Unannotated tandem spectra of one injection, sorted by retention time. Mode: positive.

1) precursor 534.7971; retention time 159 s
         m/z    rel. int.
-------------------------
     155.080          100
     252.135           81
     127.085           70
     126.053           59
     244.128           55
     457.761           49
     195.109           47
     380.229           38
     156.083           36
     360.705           32
     458.256           32
     129.104           28
     409.236           22
     445.904           21
     167.115           21
     186.125           18
     312.174           18
     477.293           17
     400.227           16
     227.100           15
     253.139           15
     529.302           15
     128.012           14
     409.729           14
     227.126           14
     245.132           14
     350.204           14
     349.187           13
     449.736           13
     527.307           13
     364.942           13
     119.908           12
     516.246           12
     312.684           12
     207.130           12
     486.262           12

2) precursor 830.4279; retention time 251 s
         m/z    rel. int.
-------------------------
     830.431          100
     164.117           11
     642.744           11
     471.735           10
     300.153           10
     734.909           10
     240.139           10
     140.064            9
     438.229            9
     743.389            9
     535.291            9
     786.366            9
     279.134            9
     480.850            9
     535.995            9
     616.789            9
     784.879            9
     457.811            8
     528.794            8
     438.679            8
     668.357            8
     701.382            8
     697.405            8
     717.813            8
     613.318            8
     234.912            8
     275.145            8
     233.154            7
     372.077            7
     242.935            7
     431.022            7
     660.698            7
     436.184            7
     698.384            7
     424.788            7
     584.024            7

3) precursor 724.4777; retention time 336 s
         m/z    rel. int.
-------------------------
     437.199          100
     438.198           35
     310.268           30
     449.276           16
     399.145           16
     432.187           16
     136.084           15
     159.083           15
     517.789           15
     132.987           15
     231.086           15
     151.056           14
     167.038           14
     168.039           14
     500.987           14
     318.993           14
     596.757           14
     438.849           14
     391.080           13
     324.781           13
     494.812           13
     648.755           13
     135.002           13
     254.842           12
     302.963           12
     344.811           12
     437.289           12
     406.767           12
     377.172           12
     275.000           11
     503.116           11
     164.920           11
     304.980           11
     609.607           11
     325.728           11
     398.280           11

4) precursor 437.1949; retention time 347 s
         m/z    rel. int.
-------------------------
     437.193          100
     303.132            8
     304.120            6
     108.092            5
     326.931            5
     155.005            4
     341.037            4
     422.154            4
     309.014            4
     320.112            4
     290.062            4
     399.996            4
     217.048            4
     294.112            4
     302.344            4
     307.858            4
     290.902            4
     376.007            3
     432.398            3

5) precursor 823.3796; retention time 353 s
         m/z    rel. int.
-------------------------
     437.192          100
     438.199           18
     119.082           12
     384.769            8
     664.726            8
     303.115            8
     437.131            8
     768.618            8
     211.089            7
     419.047            7
     436.907            7
     522.018            7
     630.800            7
     678.087            7
     194.129            7
     484.077            7
     623.884            7
     200.149            7
     389.984            7
     561.946            7
     656.759            7
     433.895            7
     437.934            7
     601.989            7
     593.992            7
     138.923            7
     409.178            7
     440.734            6
     712.741            6
     358.958            6
     410.887            6
     409.016            6
     574.575            6
     702.856            6
     760.017            6
     426.921            6

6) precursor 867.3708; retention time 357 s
         m/z    rel. int.
-------------------------
     453.169          100
     454.174           32
     455.168           21
     437.200            5
     438.200            5
     586.261            4
     132.987            4
     344.700            4
     134.016            4
     453.116            4
     301.933            4
     732.077            3
     342.927            3
     456.073            3
     339.889            3
     340.139            3
     358.247            3
     499.089            3
     605.562            3
     618.073            3
     807.975            3
     455.072            3
     456.748            3
     485.955            3
     454.235            3
     456.175            3
     453.968            3
     457.896            3
     354.917            3
     789.195            3
     815.122            3
     165.923            3
     631.045            3
     217.118            3
     383.277            3
     456.515            3

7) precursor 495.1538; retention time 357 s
         m/z    rel. int.
-------------------------
     437.199          100
     269.075           18
     303.119           18
     309.094           15
     261.110           15
     391.167           14
     407.176           13
     438.198           13
     210.861           13
     218.997           13
     343.406           12
     298.179           12
     312.256           12
     379.093           12
     436.172           12
     437.119           12
     388.267           11
     441.928           11
     161.020           11
     367.163           11
     265.079           10
     116.985           10
     231.077           10
     260.096           10
     285.153           10
     295.009           10
     311.254           10
     119.082           10
     296.955           10
     337.080           10
     422.174           10
     204.058            9
     355.089            9
     340.014            9
     439.220            9
     453.157            9

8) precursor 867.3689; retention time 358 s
         m/z    rel. int.
-------------------------
     453.168          100
     454.171           35
     455.163           11
     456.176            5
     437.198            4
     452.755            3
     453.055            3
     186.999            3
     455.241            3
     450.676            3
     346.836            2
     378.822            2
     459.177            2
     512.919            2
     606.571            2
     431.427            2
     626.971            2
     684.323            2
     452.911            2
     729.444            2
     402.700            2
     630.310            2
     119.080            2
     453.288            2
     452.226            2
     454.048            2
     462.848            2
     489.128            2

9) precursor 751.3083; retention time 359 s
         m/z    rel. int.
-------------------------
     437.193          100
     438.200           29
     439.199           11
     337.103            8
     184.075            6
     649.043            6
     282.130            6
     455.211            6
     512.132            6
     353.237            5
     276.919            5
     189.036            5
     623.417            5
     233.920            5
     196.175            4
     281.142            4
     749.509            4
     633.068            4
     695.062            4
     136.072            4
     440.206            4
     437.065            4
     137.152            4
     339.164            4
     500.702            4
     175.111            4
     382.075            4
     438.113            4
     453.987            3
     556.047            3
     599.017            3
     479.186            3
     179.007            3
     419.006            3
     389.945            3
     433.245            3

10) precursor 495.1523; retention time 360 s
         m/z    rel. int.
-------------------------
     437.194          100
     438.193           27
     297.017           14
     311.260           13
     251.127           13
     438.234           12
     471.161           12
     264.921           12
     120.990           12
     164.925           12
     318.138           11
     143.013           11
     330.969           10
     391.077           10
      98.976           10
     439.195           10
     290.116            9
     454.440            8
     389.090            8
     455.203            8
     297.984            8
     204.973            8
     294.900            8
     335.262            7
     313.975            7
     431.126            7
     325.011            7
     337.782            7
     312.265            6
     216.100            6
     427.785            6
     251.061            6
     311.114            6
     303.863            5
     387.300            5
     346.267            5

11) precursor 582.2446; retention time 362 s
         m/z    rel. int.
-------------------------
     437.196          100
     438.194           29
     165.107           11
     129.063           10
     167.041           10
     338.107           10
     134.016            9
     407.221            9
     521.142            8
     120.080            8
     166.112            8
     369.139            8
     332.973            8
     437.321            8
     489.160            8
     274.160            7
     449.163            7
     172.037            7
     185.042            7
     353.948            7
     355.194            7
     435.732            6
     438.305            6
     305.133            6
     455.284            6
     303.126            6
     448.182            6
     281.847            6
     404.850            6
     416.731            6
     439.193            6
     405.162            6
     454.699            6
     417.101            6
     324.972            5
     398.217            5

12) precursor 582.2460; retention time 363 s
         m/z    rel. int.
-------------------------
     437.190          100
     438.198           22
     292.243            9
     497.899            9
     307.008            8
     492.127            8
     124.088            7
     154.941            7
     356.000            7
     440.830            7
     463.216            7
     455.208            7
     347.930            7
     119.084            7
     193.080            7
     403.031            7
     397.008            6
     368.947            6
     164.928            6
     393.893            6
     167.115            6
     244.872            6
     303.126            6
     170.128            6
     449.917            6
     333.083            5
     233.088            5
     177.005            5
     292.940            5
     260.927            5
     421.105            5
     167.051            4
     270.741            4
     411.916            4

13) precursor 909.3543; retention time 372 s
         m/z    rel. int.
-------------------------
     437.193          100
     438.195           33
     499.161           20
     495.154           20
     495.323           13
     491.128           12
     507.146           10
     765.315            9
     439.189            9
     442.660            9
     438.260            9
     509.858            8
     598.920            8
     489.181            8
     495.365            8
     614.042            8
     426.051            7
     497.144            7
     844.104            7
     437.347            7
     427.012            7
     440.208            7
     782.035            7
     441.022            7
     856.683            7
     324.237            7
     645.978            7
     687.077            7
     518.173            7
     435.329            6
     509.142            6
     426.806            6
     454.262            6
     475.174            6
     492.140            6
      82.945            6

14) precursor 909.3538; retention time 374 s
         m/z    rel. int.
-------------------------
     437.195          100
     438.196           50
     497.153           19
     499.166           16
     351.316           12
     493.151           12
     340.285           10
     198.969           10
     495.155           10
     437.909           10
     373.067            9
     871.355            9
     402.963            9
     491.131            8
     825.752            8
     496.764            8
     437.277            8
     377.797            8
     452.019            8
     467.883            8
     217.837            8
     453.169            8
     491.995            8
     498.174            8
     269.065            7
     454.177            7
     457.905            7
     534.128            7
     251.143            7
     258.813            7
     312.750            7
     713.134            7
     218.112            7
     509.135            7
     224.018            7
     422.873            7

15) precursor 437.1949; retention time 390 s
         m/z    rel. int.
-------------------------
     437.197          100
     303.122           16
     169.046           13
     158.035           11
     365.044           11
     176.060           10
      65.935           10
     261.062            9
     429.374            9
     182.071            8
     194.988            8
     189.134            8
     270.843            8
     335.146            8
     435.164            8
     400.434            8
      83.086            7
     304.127            7
     230.087            7
     133.067            7
     411.178            7
     303.971            7
     435.230            6
     134.998            6
     262.120            5
     397.052            4

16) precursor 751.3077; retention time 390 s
         m/z    rel. int.
-------------------------
     437.193          100
     337.102           51
     438.205           40
     184.074           34
     337.126           20
     516.167           16
     119.039           16
     304.977           15
     530.853           15
     116.923           14
     185.083           14
     513.096           14
     518.314           13
     453.170           13
     704.872           13
     245.131           13
     439.217           13
     249.109           12
     118.907           12
     491.118           12
     691.008           12
     411.146           11
     561.198           11
     168.063           11
     430.701           11
     664.983           11
     538.811           11
     672.086           11
      51.947           10
     335.240           10
     534.712           10
     340.275           10
     683.067           10
     518.898           10
     544.975           10
     693.120           10

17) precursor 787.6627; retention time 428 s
         m/z    rel. int.
-------------------------
     184.072          100
     605.550           20
     605.615           20
     135.003           17
      95.087           16
     606.552           16
      56.044           15
     412.844           14
     403.890           13
     140.151           12
     405.037           12
     230.102           11
     314.997           11
     162.971           11
     263.060           11
     367.132           11
     416.970           11
     649.115           11
      83.082           11
     408.252           11
     352.281           10
     147.996           10
     376.983           10
     415.972           10
     226.949           10
     371.162           10
     565.117           10
     590.857           10
     318.787           10
     134.016            9
     172.953            9
     339.300            9
     654.800            9
     227.207            9
     444.025            9
     604.542            9

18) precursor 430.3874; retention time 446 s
         m/z    rel. int.
-------------------------
     156.134          100
      86.097           83
     179.098           61
     164.918           58
     174.147           55
     241.110           55
     156.178           50
     162.048           48
     229.074           46
     261.126           41
     297.280           41
     309.277           41
     230.950           40
     366.694           39
     157.987           37
     199.070           35
     286.329           35
     306.301           35
     313.168           34
     395.219           33
     430.389           32
     322.146           28
     373.248           28

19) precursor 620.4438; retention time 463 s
         m/z    rel. int.
-------------------------
     135.000          100
     620.445           87
     306.970           59
     424.982           59
     603.024           54
     141.068           50
     200.952           49
     304.217           48
     304.974           47
     246.078           46
     338.107           46
     491.295           46
     327.230           45
     337.110           45
     431.919           45
      89.057           44
     256.263           44
     379.915           43
     355.959           41
     256.824           40
     473.019           40
     527.415           40
     377.933           38
     417.012           38
     310.887           37
     615.916           37
     218.924           33
     284.899           33
     288.940           33
     315.029           33
     341.012           32
     333.325           30
     437.976           29
     292.873           28
     412.816           28
     332.733           27

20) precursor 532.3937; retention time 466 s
         m/z    rel. int.
-------------------------
     532.392          100
     278.177           26
     176.067           24
     230.017           23
     462.720           19
     256.919           19
     121.996           18
     159.023           18
     350.188           18
     247.136           18
     485.767           17
     518.613           17
     194.999           17
     258.994           15
     270.273           15
     215.154           15
     298.959           14
     213.086           14
     357.855           14
     222.892           13
     239.930           13
     326.216           13
     227.870           13
     415.202           13
     414.344           12
     272.898           11
     283.066           11
     349.173           11
     363.291           11
     528.689           11
     482.268           11
     498.187           10
     331.215           10
     456.073            9
     478.016            9
     441.164            8

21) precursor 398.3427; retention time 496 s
         m/z    rel. int.
-------------------------
     135.001          100
     162.050           60
     184.072           36
     185.074           30
     102.071           27
     360.186           25
     311.294           22
     264.265           21
     296.120           21
     140.066           21
     157.099           21
     195.031           21
     297.058           21
     209.060           21
     269.137           20
     211.106           20
     217.072           19
     369.249           19
     192.043           19
     206.002           19
     137.078           18
     183.100           18
     339.146           18
      91.052           18
     322.257           18
     341.206           18
     120.001           18
     157.019           18
     168.034           18
     109.993           17
     277.144           17
     281.066           17
     185.150           17
     295.221           17
     105.140           16
     176.065           16

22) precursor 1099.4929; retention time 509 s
         m/z    rel. int.
-------------------------
     569.233          100
     570.227           48
     572.217           18
     797.617           16
     571.235           14
     823.674           12
     493.367           12
    1039.157           11
     168.039           11
     270.976           11
     847.619           10
     864.474           10
     312.033           10
     573.232            9
     656.449            9
     672.498            9
     672.745            9
     837.665            9
     162.046            9
     483.871            9
     835.679            9
     918.847            9
     305.929            8
     796.620            8
     569.929            8
     581.069            8
     961.727            8
     554.272            7
     568.458            7
     588.549            7
     643.560            7
     805.507            7
     855.648            7
     413.280            7
     571.505            7
     661.506            7

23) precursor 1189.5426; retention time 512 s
         m/z    rel. int.
-------------------------
     553.256          100
     554.261           41
     533.274           19
     531.269           16
     660.299           15
     133.062           14
     718.256           11
      82.945           11
     666.484           10
     425.325            9
     967.746            9
     532.293            9
     554.126            9
     511.821            9
     938.741            9
     772.286            8
     846.652            8
     238.082            8
     378.265            8
     542.823            8
     549.117            8
     893.623            8
     555.263            8
     556.248            8
     798.626            8
     366.153            8
     894.152            8
     429.360            8
     235.089            8
     523.881            8
     553.177            8
     332.131            7
     423.048            7
     511.056            7
     659.296            7
     426.913            7

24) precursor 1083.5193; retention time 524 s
         m/z    rel. int.
-------------------------
     553.259          100
     554.257           44
     555.265           12
     481.889            8
     372.730            7
     462.943            7
     665.111            7
     265.073            7
     860.756            6
     531.291            6
     692.822            6
     119.087            6
     216.928            6
     548.853            6
     849.653            6
     553.197            6
     560.788            6
     829.573            6
     978.502            6
     337.103            6
     397.198            6
     920.911            6
     298.980            6
     708.111            5
     877.105            5
     556.263            5
     674.769            5
     927.922            5
     347.871            5
     533.278            5
     401.887            5
     532.281            5
     786.719            5
     966.544            5
     537.571            5
     811.642            5

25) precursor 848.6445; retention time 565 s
         m/z    rel. int.
-------------------------
     184.072          100
     848.647           16
     789.584           13
     791.593           12
     607.811           10
     184.887           10
     605.999           10
     643.602           10
     391.060            9
     727.077            9
     219.171            9
     797.610            9
     146.980            8
     551.481            8
     355.074            8
     304.834            8
     406.053            8
     622.905            8
     350.950            8
     420.717            8
     582.818            8
     735.673            8
     788.546            7
     226.096            7
     611.979            7
     816.091            7
     222.879            7
     551.518            7
     158.920            7
     410.786            7
     508.807            7
     552.910            7
     554.782            7
     574.841            7
     620.912            7
     320.856            7

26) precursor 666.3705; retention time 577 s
         m/z    rel. int.
-------------------------
     621.313          100
     622.310           59
     335.173           44
     509.187           29
     279.111           26
     510.191           24
     433.160           22
     565.256           19
     271.205           18
     453.118           18
     623.312           17
     511.286           16
     149.883           15
     143.087           13
     189.159           13
     239.074           13
     231.071           13
     245.187           13
     283.116           13
     454.152           13
     642.784           13
     255.214           13
     398.070           12
     566.251           12
     241.061           12
     511.202           12
     564.763           11
     179.010           11
     223.051           11
     241.188           11
     624.311           11
     527.268           11
     197.132           11
     298.114           10
     568.264           10
     337.022           10

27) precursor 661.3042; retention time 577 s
         m/z    rel. int.
-------------------------
     643.299          100
     644.299           48
     509.191           33
     335.168           24
     659.287           23
     643.388           21
     177.088           20
     175.109           18
     189.161           17
     453.122           15
     644.358           15
     566.269           15
     272.205           14
     621.309           14
     120.006           13
     188.026           13
     269.989           13
     335.080           13
     398.237           13
     550.241           12
     459.271           12
     509.266           12
     163.148           12
     201.126           12
     329.293           12
     511.196           11
     638.995           11
     454.135           11
     518.988           11
     133.064           11
     227.102           11
     271.206           11
     297.130           11
     642.502           11
     213.182           10
     279.117           10

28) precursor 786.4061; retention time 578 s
         m/z    rel. int.
-------------------------
     184.072          100
     165.111           49
     166.099           38
     643.294           31
     605.549           28
     644.300           13
     163.095           10
     339.293           10
     185.073            9
     352.282            8
     124.087            8
      86.101            7
     414.271            7
     186.130            7
      99.889            6
     167.121            6
     168.112            6
     183.989            6
     645.308            6
     125.084            6
     167.093            6
     109.107            6
     137.106            6
     298.042            6
     321.276            6
     490.268            6
     279.013            6
     126.049            5
     603.614            5
     656.836            5
     216.922            5
     101.069            5
     126.836            5
     643.368            5
      97.076            5
     145.098            5

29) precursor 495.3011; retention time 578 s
         m/z    rel. int.
-------------------------
     495.301          100
     184.885           18
     307.140           13
     363.170           12
     102.075           12
      95.035           11
     181.120           11
     323.246           11
     390.314           10
     403.027           10
     364.193            9
     264.927            9
     313.320            9
     173.068            8
     242.849            8
     195.135            8
     312.824            8
     328.176            8
     413.268            7
     185.884            7
     220.961            7
     201.134            7
     441.999            7
     153.061            7
     159.937            7
     398.820            7
     176.059            6
     311.023            6
     419.267            6
     404.441            6
     492.546            6
     492.325            6
     361.176            5
     262.960            5
     376.269            4

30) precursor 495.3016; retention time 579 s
         m/z    rel. int.
-------------------------
     495.301          100
     138.904            8
      95.048            8
     275.749            7
     475.338            7
     483.666            7
     270.276            7
     366.097            6
     253.923            6
     297.829            6
     185.889            6
     206.953            6
     199.082            6
     242.217            6
     362.190            6
     493.244            6
     404.465            6
     183.103            5
     270.313            5
     310.841            5
     277.054            5
     419.264            5
     251.055            5
     256.257            5
     388.122            5
     242.842            5
     232.978            5
     263.828            5
     184.884            4
     177.071            4
     470.212            4
     476.240            4
     484.361            4
     243.834            4
     284.835            4
     246.764            4

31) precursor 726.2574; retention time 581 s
         m/z    rel. int.
-------------------------
     683.239          100
     684.237           34
     685.233           18
     686.253           17
     337.108           15
     687.232           14
     102.067           13
     404.761           13
     103.067           12
     515.796           12
     458.773           12
     295.156           12
     620.770           11
     705.199           11
     163.001           11
     535.853           11
     110.074           10
     216.918           10
     270.172           10
     366.820           10
     628.187           10
     644.314           10
     148.013           10
     394.785           10
     420.742           10
     666.496           10
     668.214           10
     153.049           10
     471.334           10
     206.907            9
     226.951            9
     413.265            9
     268.079            9
     270.987            9
     361.260            9
     438.301            9

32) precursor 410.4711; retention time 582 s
         m/z    rel. int.
-------------------------
     410.470          100
     206.893           12
     242.287           12
      94.076           11
     156.944           11
     295.946           10
     243.282           10
      98.102           10
      98.986            9
     213.092            9
     408.281            9
     160.030            8
     162.086            8
     134.998            8
     185.072            7
     248.889            7
     383.320            7
     301.122            7
     214.251            7
     185.026            7
     277.098            6
     184.072            5

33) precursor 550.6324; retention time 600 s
         m/z    rel. int.
-------------------------
     550.630          100
     216.924           18
     133.019           16
     299.348           16
     352.875           15
     345.801           13
     244.844           13
     149.016           12
     288.092           12
     359.199           12
     313.018           12
     158.968           11
     346.789           11
     363.200           11
     184.893           11
     344.768           11
     242.842           11
     151.076           11
     198.860           11
     200.023           11
     196.861           10
     224.012           10
     234.979           10
     190.024           10
     228.197           10
     324.893           10
     547.889           10
     260.953            9
     252.882            9
     218.971            9
     307.973            9
     261.017            9
     284.295            8
     162.043            8
     113.134            8
     202.954            8

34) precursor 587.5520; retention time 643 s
         m/z    rel. int.
-------------------------
     587.552          100
     158.960           12
     216.922           12
     200.955            9
     245.954            8
      80.960            8
      84.912            7
     254.872            7
     147.013            7
     184.891            7
      90.973            6
     470.330            6
     280.913            6
     188.976            6
     256.980            6
     283.311            6
     132.985            6
     459.350            6
     257.053            6
     176.061            6
      87.978            6
     190.016            6
     258.809            6
     138.907            6
     401.262            6
     323.955            5
     219.943            5
     284.808            5
     349.059            5
     139.099            5
     226.947            5
     263.952            5
     302.815            5
     516.999            5
     441.813            5
     397.167            5

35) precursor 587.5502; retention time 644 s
         m/z    rel. int.
-------------------------
     587.549          100
     216.924           21
     284.813           14
     359.019           10
     342.778            9
     168.037            9
     134.016            8
      90.977            8
     317.886            8
     360.036            8
     234.989            8
     321.836            8
     298.008            8
     218.915            8
     412.848            8
     540.187            8
     470.329            8
     401.759            7
     161.012            7
     204.151            7
     501.726            7
     176.065            7
     152.007            7
     246.905            7
     304.137            7
     325.983            7
     571.363            7
     298.970            7
     212.921            7
     351.875            7
     444.398            7
     231.948            7
     277.184            6
     206.892            6
     316.866            6
     426.905            6

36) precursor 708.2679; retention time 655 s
         m/z    rel. int.
-------------------------
     667.243          100
     669.238           71
     668.245           51
     670.239           30
     685.246           25
     254.816           13
     687.249           11
     688.262           11
     109.001           10
     433.123           10
     312.079           10
     684.840           10
     145.098            9
     315.167            9
     671.240            9
      89.912            9
     176.069            9
     298.908            9
     687.323            9
     388.906            8
     216.918            8
     302.047            8
     435.027            8
     301.011            8
     363.091            8
     708.267            8
     164.918            8
     206.893            8
     575.376            8
     244.036            8
     374.813            8
     221.138            8
     342.761            8
     369.077            8
     432.803            8
     562.412            8

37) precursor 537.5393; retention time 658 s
         m/z    rel. int.
-------------------------
     282.278          100
     281.296           45
     283.284           30
     217.077           24
     254.278           21
     285.298           20
     284.288           20
      95.087           19
     176.060           19
     133.086           18
     261.008           16
     287.145           16
     132.985           14
     183.068           14
     253.078           14
     301.205           14
     233.018           13
     447.240           13
     177.063           13
     256.257           13
     147.008           12
     212.999           12
     311.307           12
     135.019           12
     216.921           12
     368.868           12
     430.932           12
     284.342           12
     310.300           12
     335.976           12
     270.316           11
     160.033           11
     299.302           11
     200.194           11
     232.827           11
     239.072           11

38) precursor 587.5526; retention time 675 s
         m/z    rel. int.
-------------------------
     587.552          100
     216.925           25
     337.099           22
     104.118           15
     184.985           15
     494.954           15
     206.900           14
     176.068           14
     479.822           14
     172.003           14
     258.007           14
     156.101           13
     175.077           13
     120.986           12
     158.966           12
     107.069           12
      80.946           12
     421.505           12
     134.996           11
     495.583           11
      90.977           11
     162.994           11
     190.932           11
     226.953           11
     104.008           11
     223.884           11
     273.184           11
     519.252           11
     140.908           11
     147.018           10
     570.428           10
     190.016           10
     287.047           10
     585.482           10
     248.880           10
     321.912           10

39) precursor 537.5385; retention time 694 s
         m/z    rel. int.
-------------------------
     282.278          100
     299.311           41
     284.293           33
     283.277           32
      90.979           26
     184.887           25
     326.777           23
     254.281           22
      87.980           22
     204.919           22
     271.318           22
     180.984           22
     135.000           21
     280.993           21
     283.310           21
     208.891           21
     213.020           20
     190.019           20
     394.308           20
     289.741           19
     465.844           19
     285.298           19
     270.281           18
     410.449           18
     196.856           18
     198.861           18
     494.579           18
      80.948           17
     311.318           17
     448.670           17
     313.138           17
     250.728           16
     317.214           16
     377.335           16
     284.808           16
     206.890           15

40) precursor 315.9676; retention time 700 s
         m/z    rel. int.
-------------------------
     256.117          100
      90.982           78
     155.072           76
      62.961           65
     149.058           60
     118.967           59
     300.222           57
     215.082           54
     203.167           53
     213.145           52
     189.041           51
     148.931           50
     256.187           50
     197.090           49
     203.091           48
     190.060           45
     134.019           41
     314.366           41
     193.144           40
     254.129           40
     232.130           39
     237.124           35
     182.901           31
     298.314           30
     314.155           29
     230.138           22

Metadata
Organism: Homo sapiens
Mass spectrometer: maXis
Study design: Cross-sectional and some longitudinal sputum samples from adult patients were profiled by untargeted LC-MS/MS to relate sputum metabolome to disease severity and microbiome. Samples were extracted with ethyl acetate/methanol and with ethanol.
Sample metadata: method: C18 reversed-phase, positive ESI, maXis qTOF; material: mouth rinse
Project: Cross Sectional CF Sputum Samples
Repository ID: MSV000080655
